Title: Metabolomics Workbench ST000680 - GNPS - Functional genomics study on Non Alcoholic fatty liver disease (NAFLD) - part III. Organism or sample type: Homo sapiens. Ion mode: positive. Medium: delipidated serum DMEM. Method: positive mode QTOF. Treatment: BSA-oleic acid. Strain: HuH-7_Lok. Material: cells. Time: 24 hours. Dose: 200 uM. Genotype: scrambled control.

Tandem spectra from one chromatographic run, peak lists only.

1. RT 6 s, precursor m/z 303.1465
strong (>30%): 303.1452
weak (<5%): 286.2080 286.1652 285.1713 268.1987 268.1665 258.9419 244.1264 242.9866 242.9622 242.9375 220.9760 204.1815 158.0060 142.0915 100.0428 88.1107 59.0625

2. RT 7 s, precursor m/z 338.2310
strong (>30%): 59.0627
medium (5-30%): 280.0996 60.0822 60.0664
weak (<5%): 279.1480 149.0231

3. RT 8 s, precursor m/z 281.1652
strong (>30%): 281.1649 151.0275 150.0261 149.0229
medium (5-30%): 207.0895 206.0867 205.0839
weak (<5%): 122.0312

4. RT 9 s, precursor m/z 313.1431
strong (>30%): 313.1444 205.0841 149.0223 91.0547
medium (5-30%): 239.0681
weak (<5%): 212.1283 212.0939

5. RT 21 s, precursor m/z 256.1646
strong (>30%): 239.1333 163.0693 127.0825 124.0343
medium (5-30%): 214.1455 133.0826 105.0305 102.0884 89.0585 85.0371 84.0783 59.0514
weak (<5%): 197.0841 173.0869 165.0647 154.9721

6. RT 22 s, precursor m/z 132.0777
strong (>30%): 132.0769 90.0557 86.0974
weak (<5%): 87.0569 69.0718

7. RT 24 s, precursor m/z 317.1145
strong (>30%): 218.9422 136.9395
medium (5-30%): 317.1143 256.9810 234.9169

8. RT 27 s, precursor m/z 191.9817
strong (>30%): 191.9833
medium (5-30%): 174.1485
weak (<5%): 175.0871 175.0025 174.1239 174.0092 156.1347 148.1148 147.0000 116.1102 115.0777 99.0456 98.0997 98.0958 59.0632 59.0501

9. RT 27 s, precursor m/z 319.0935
strong (>30%): 319.0966
medium (5-30%): 236.9152 220.9417 218.9428 138.9380 136.9401
weak (<5%): 274.9078 258.9819 234.9159 220.8990 122.9248 94.9304

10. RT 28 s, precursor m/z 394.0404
strong (>30%): 296.0644
medium (5-30%): 394.0456 333.9893 312.1329 295.9471 247.9537 236.9876 229.9821 197.9754 195.9758 136.9389 104.1080
weak (<5%): 293.9528 237.9835

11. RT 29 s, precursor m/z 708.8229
strong (>30%): 453.1677 425.1375 332.8979 316.9197
medium (5-30%): 649.1010 610.9976 610.9026 610.8774 610.8535 551.0100 550.9669 512.8602 469.8010 427.1308 414.8963 234.9138 222.9830 136.9368

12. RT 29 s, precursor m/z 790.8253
strong (>30%): 605.5461
medium (5-30%): 790.8201 730.9138 728.9785 692.9544 692.8374 610.8668 610.8427 608.7407 594.9323 594.8790 496.9047 414.8867 316.9236 261.9227 231.9845 195.9734
weak (<5%): 387.1662

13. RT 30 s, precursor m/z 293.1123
strong (>30%): 293.1159
medium (5-30%): 275.1989 112.8963
weak (<5%): 258.1707 247.0582 235.1271 222.1222 210.8816 203.1629 195.0025 191.1087 147.1158 130.0825 123.0778 120.0846 101.0572 84.0842 59.0637

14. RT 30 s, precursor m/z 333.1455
strong (>30%): 234.9161 136.9394

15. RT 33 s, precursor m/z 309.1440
strong (>30%): 309.1474
medium (5-30%): 292.2282 291.1950 291.1575 234.0584 233.1499 208.0571 180.0589 162.0252 123.0816 112.8946
weak (<5%): 291.1136 249.1433 209.1523 163.0244 135.0750 131.0545 130.0511

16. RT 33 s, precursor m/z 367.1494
strong (>30%): 367.1502
medium (5-30%): 307.1245 269.1130 88.1134
weak (<5%): 350.2621 349.1485 307.0803 304.2549 285.1689 285.0316 284.9735 280.0880 257.2167 202.9678 137.0928 136.9391 123.1180 89.1157

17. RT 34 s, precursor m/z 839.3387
strong (>30%): 453.1662 425.1354
medium (5-30%): 839.3354

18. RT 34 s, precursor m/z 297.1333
strong (>30%): 133.0640
medium (5-30%): 280.1597 279.2269 279.1174 150.0269 149.0230 105.0710
weak (<5%): 151.0771

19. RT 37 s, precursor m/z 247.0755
strong (>30%): 247.0790 91.0553
medium (5-30%): 230.1306 155.0182
weak (<5%): 230.1795 230.1574 229.2066 212.1655 201.1460 177.0909 170.1635 170.1478 143.1579 135.1134 133.1030 109.0629 105.0702 65.0406

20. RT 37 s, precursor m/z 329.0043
strong (>30%): 329.0047 252.9971 174.9901 98.9846
medium (5-30%): 312.2217 294.2121 251.0004 176.9888

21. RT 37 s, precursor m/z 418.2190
strong (>30%): 418.2226
medium (5-30%): 383.1508 121.0926 120.0882 119.0851
weak (<5%): 401.2787 401.1793 401.1595 383.3181 383.2252 281.0978 267.1300 136.0830 135.0832 122.0952 119.0473 118.0722 88.1143

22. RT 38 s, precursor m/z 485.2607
strong (>30%): 485.2628
medium (5-30%): 468.3556 71.0615
weak (<5%): 450.3379 425.1284

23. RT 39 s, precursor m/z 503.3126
strong (>30%): 503.3130 89.1088
medium (5-30%): 88.1132 72.0823

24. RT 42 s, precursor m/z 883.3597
strong (>30%): 453.1660
medium (5-30%): 883.3652 469.1620

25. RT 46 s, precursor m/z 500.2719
strong (>30%): 500.2741 483.3511 86.0715
medium (5-30%): 483.4268 371.2331 371.2122 366.1179 331.1322 311.2595 283.1703 245.2093 230.2406 201.1833 177.1114 133.0832 132.1392 89.0586 86.0970

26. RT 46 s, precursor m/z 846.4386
strong (>30%): 432.2371 415.2106
medium (5-30%): 846.4395 281.1372 119.0856

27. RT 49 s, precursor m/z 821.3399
strong (>30%): 453.1661
medium (5-30%): 821.3452 407.1394
weak (<5%): 437.1934

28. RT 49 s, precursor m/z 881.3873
strong (>30%): 467.1807
medium (5-30%): 881.3820 453.1654

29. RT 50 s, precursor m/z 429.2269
strong (>30%): 369.1813 313.1179
medium (5-30%): 383.3415 331.1220 257.0551 133.1014 119.0868 59.0644
weak (<5%): 411.2826 309.1669 175.0142 133.0641

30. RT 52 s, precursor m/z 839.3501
strong (>30%): 839.3564 453.1664 425.1470
medium (5-30%): 455.1686 454.1667 425.2840 424.2779 424.1561
weak (<5%): 425.2313 423.1562

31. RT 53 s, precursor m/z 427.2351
strong (>30%): 427.2346
medium (5-30%): 59.0633
weak (<5%): 410.3205

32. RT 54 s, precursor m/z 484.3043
strong (>30%): 484.3031 88.1129
medium (5-30%): 467.3567
weak (<5%): 391.3139 326.2099 283.1782 245.2118 177.1062

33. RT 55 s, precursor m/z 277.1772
strong (>30%): 277.1810 221.1182 165.0587
medium (5-30%): 247.1399 235.1923 217.0781 217.0646 203.1009 195.1439 179.1130 175.1150 161.0941 158.0153 157.0147 156.9387 137.0627 105.0679 98.9760

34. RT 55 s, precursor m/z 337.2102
strong (>30%): 59.0628
medium (5-30%): 319.2059 279.1041 255.0920 254.0921
weak (<5%): 221.1152 133.0657

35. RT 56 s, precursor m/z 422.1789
strong (>30%): 422.1803 405.1599 349.0964
medium (5-30%): 293.0326 175.0141

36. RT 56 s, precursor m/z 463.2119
strong (>30%): 463.2124
medium (5-30%): 422.1825 59.0628
weak (<5%): 446.2108 446.1234 445.2892 430.0827 428.3272 421.1909 421.1667 410.2741 403.1281 399.2893 383.2932 381.2804 381.1244 381.1137 342.0095

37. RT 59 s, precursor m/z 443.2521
strong (>30%): 443.2532
medium (5-30%): 119.0855 59.0634
weak (<5%): 426.2278 398.2129 398.1955 339.0044 309.1265 301.1454 291.1270 147.1164 135.0802 120.0900

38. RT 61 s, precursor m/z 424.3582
strong (>30%): 407.1581 351.0930
medium (5-30%): 407.3409 407.2302 383.2055 343.1927 303.2332 295.0270 239.1459 236.1634 227.0420 175.0154 88.1141 59.0635
weak (<5%): 407.2753 305.2357 195.1292 133.0876

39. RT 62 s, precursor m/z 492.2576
strong (>30%): 184.0718 88.1125
medium (5-30%): 475.3069 475.2789 475.2090 474.3153 474.2786 457.2958 439.3405 421.3607 419.2426 309.2560 307.1053 125.0009 104.1091 59.0635
weak (<5%): 457.3223 419.2267

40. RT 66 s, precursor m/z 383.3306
strong (>30%): 383.3282
medium (5-30%): 301.1418
weak (<5%): 365.3193 348.2834 247.2401 184.0749 159.1089 145.0982 133.0638 59.0622

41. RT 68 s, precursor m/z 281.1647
strong (>30%): 281.1641 151.0284 150.0256 149.0226
medium (5-30%): 207.0906 206.0909

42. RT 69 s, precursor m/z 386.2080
strong (>30%): 386.2101 369.1844 313.1174
medium (5-30%): 351.2473 319.2202 219.1377 215.1421 201.1265 173.1324 159.0780 137.0586 119.0870
weak (<5%): 369.2314 351.1874 289.2716 187.1065 145.1014 131.0838

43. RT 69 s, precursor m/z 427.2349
strong (>30%): 427.2371
medium (5-30%): 315.1805 59.0627
weak (<5%): 385.1804 385.1624 344.9939 329.2069 329.1142 298.0641 277.2108 201.1250 119.0858 88.1130

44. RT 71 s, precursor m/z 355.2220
strong (>30%): 355.2205 199.0722
medium (5-30%): 299.1628 255.1371 59.0630
weak (<5%): 338.3596 338.2350 337.2758 320.2695 265.0596 250.0979 229.0498 198.1329 101.0951 98.9891 89.1164 88.1119 57.0722

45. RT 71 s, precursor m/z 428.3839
strong (>30%): 428.3841
medium (5-30%): 411.1787 393.3227 392.3008 368.0081 59.0636
weak (<5%): 411.3132 411.2805 411.2195 410.3756 410.3313 342.1294 264.2619 242.2113 185.1243 133.0626 102.1290 88.1131

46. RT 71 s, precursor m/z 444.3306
strong (>30%): 444.3284 427.3029 315.1786
medium (5-30%): 277.2139 165.0903 133.0847 121.0655
weak (<5%): 399.2467 233.1894 209.1173

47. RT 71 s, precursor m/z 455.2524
strong (>30%): 455.2533
medium (5-30%): 438.3565 59.0633
weak (<5%): 279.1181

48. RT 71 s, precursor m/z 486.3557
strong (>30%): 486.3552 88.1127
medium (5-30%): 399.2520
weak (<5%): 469.3611

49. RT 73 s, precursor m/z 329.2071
strong (>30%): 329.2081
medium (5-30%): 268.2634
weak (<5%): 312.2564 312.2204 252.9938 247.0025 216.1334 176.9892 98.9834

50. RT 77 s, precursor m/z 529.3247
strong (>30%): 529.3270
medium (5-30%): 340.2943
weak (<5%): 512.3237 416.2208 339.2820 251.2519 184.0704 133.0828 59.0619

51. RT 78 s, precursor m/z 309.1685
strong (>30%): 292.2553 151.0962
medium (5-30%): 249.1118 231.1014 152.0999 133.0868 133.0648 89.0611
weak (<5%): 309.1696 291.2507 159.1172 90.0662

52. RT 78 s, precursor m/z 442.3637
strong (>30%): 442.3598
medium (5-30%): 425.2313 397.2055 389.2994 263.1290 59.0642
weak (<5%): 425.3157 424.3654 407.3505 406.3342 382.2719 380.0551 167.1429 135.0751 133.0682 119.0878 88.1137 81.0733

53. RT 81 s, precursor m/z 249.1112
strong (>30%): 249.1127 133.0651
medium (5-30%): 203.0544 151.0756 143.0822 105.0722 104.9959
weak (<5%): 166.1385 124.0894

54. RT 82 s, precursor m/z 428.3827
strong (>30%): 428.3835
medium (5-30%): 59.0628
weak (<5%): 410.3145 392.3008 291.1432 267.1579 119.0869 102.1257 88.1128

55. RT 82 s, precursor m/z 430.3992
strong (>30%): 430.3981
medium (5-30%): 88.1134 59.0637
weak (<5%): 413.3463 413.1992 412.1807 395.2764 392.2935 377.2799 370.0241 356.3396 349.2899 347.1236 311.2933 133.0617 119.0900 102.1262

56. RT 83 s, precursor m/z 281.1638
strong (>30%): 151.0266 150.0252 149.0219
medium (5-30%): 281.1625 207.0907 206.0897 122.0314 121.0266
weak (<5%): 205.0861

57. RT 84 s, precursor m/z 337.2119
strong (>30%): 337.2144 59.0628
weak (<5%): 279.0960

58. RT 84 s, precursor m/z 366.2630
strong (>30%): 88.1125
medium (5-30%): 349.2912 348.2884 331.2628 274.2270 195.1209
weak (<5%): 279.0889

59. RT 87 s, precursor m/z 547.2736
strong (>30%): 547.2768 530.3740
medium (5-30%): 529.3783 529.3458 404.2444 404.2239 403.2285 360.2039 336.2529 292.2330 248.2059 185.0735 184.0731 165.0895 133.0850 119.0875
weak (<5%): 269.1281 209.1113

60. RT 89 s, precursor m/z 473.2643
strong (>30%): 473.2631
medium (5-30%): 59.0627
weak (<5%): 414.1323 413.1422

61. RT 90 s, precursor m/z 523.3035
strong (>30%): 523.2992
medium (5-30%): 184.0715
weak (<5%): 505.3636 505.3360 185.0745 125.0019

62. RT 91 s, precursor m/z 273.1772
strong (>30%): 273.1765
medium (5-30%): 256.2262 231.1391 185.1248
weak (<5%): 257.1491 256.2655 256.1542 243.2462 238.2301 171.1113 88.0405 59.0615 55.0196

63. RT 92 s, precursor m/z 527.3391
strong (>30%): 527.3364
medium (5-30%): 406.2761 122.0719
weak (<5%): 126.0377 81.0467

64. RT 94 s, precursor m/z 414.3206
strong (>30%): 414.3171 397.2939 271.1521
medium (5-30%): 209.1167 165.0887 133.0846 121.0630
weak (<5%): 291.2335 177.1123

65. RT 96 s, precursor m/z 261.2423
strong (>30%): 261.2434 159.9997 141.0023 140.0003 98.9743
medium (5-30%): 233.1847 226.1561 220.0248 201.0342 159.0295 158.9957 140.0762 128.0561 107.0684 99.9859 99.9770 89.0654 88.1129

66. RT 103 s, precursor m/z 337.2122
strong (>30%): 337.2128 59.0628
medium (5-30%): 279.0885
weak (<5%): 320.2962

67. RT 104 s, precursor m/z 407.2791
strong (>30%): 407.2747 149.0217
medium (5-30%): 389.2775 347.2094 282.0449 279.1544 261.1457 239.1477 167.0327 129.1293 129.0997 129.0546
weak (<5%): 390.2446

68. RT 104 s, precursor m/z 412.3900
strong (>30%): 412.3883
medium (5-30%): 352.2149 293.1779 269.2729 59.0634
weak (<5%): 377.2446 352.1382 330.1723 123.1167

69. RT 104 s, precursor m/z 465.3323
strong (>30%): 465.3361
medium (5-30%): 447.3573 59.0616
weak (<5%): 339.2915 235.1428 220.1204 119.0878

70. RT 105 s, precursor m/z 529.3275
strong (>30%): 529.3309
medium (5-30%): 470.2859 122.0699 59.0631
weak (<5%): 473.1533 469.2792 408.2974 408.2708 407.2922 407.2756 400.1942 123.0775

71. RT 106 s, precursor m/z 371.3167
strong (>30%): 371.3130 354.2750 336.2910 59.0622
medium (5-30%): 354.3680 354.2989 311.2016 308.9858 228.1293 227.1255 165.0876 129.0502
weak (<5%): 111.1180 57.0727

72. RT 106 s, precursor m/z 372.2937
strong (>30%): 372.2944 283.2611
medium (5-30%): 355.1849 355.1106 205.1196
weak (<5%): 355.2664

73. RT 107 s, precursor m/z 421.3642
strong (>30%): 421.3593
medium (5-30%): 404.3075 403.3420 403.3006 361.2494 361.1810 338.9646 335.1240 333.2894 326.0461 256.9739 249.0190 169.0288 143.1536 123.0494 59.0628
weak (<5%): 257.0038 143.1237

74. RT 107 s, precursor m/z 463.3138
strong (>30%): 463.3134
medium (5-30%): 59.0640
weak (<5%): 446.3773 446.3490 428.2936 383.3012 344.1877 343.1973 343.1685 320.3055 301.1282 185.1686 121.0986 88.1110
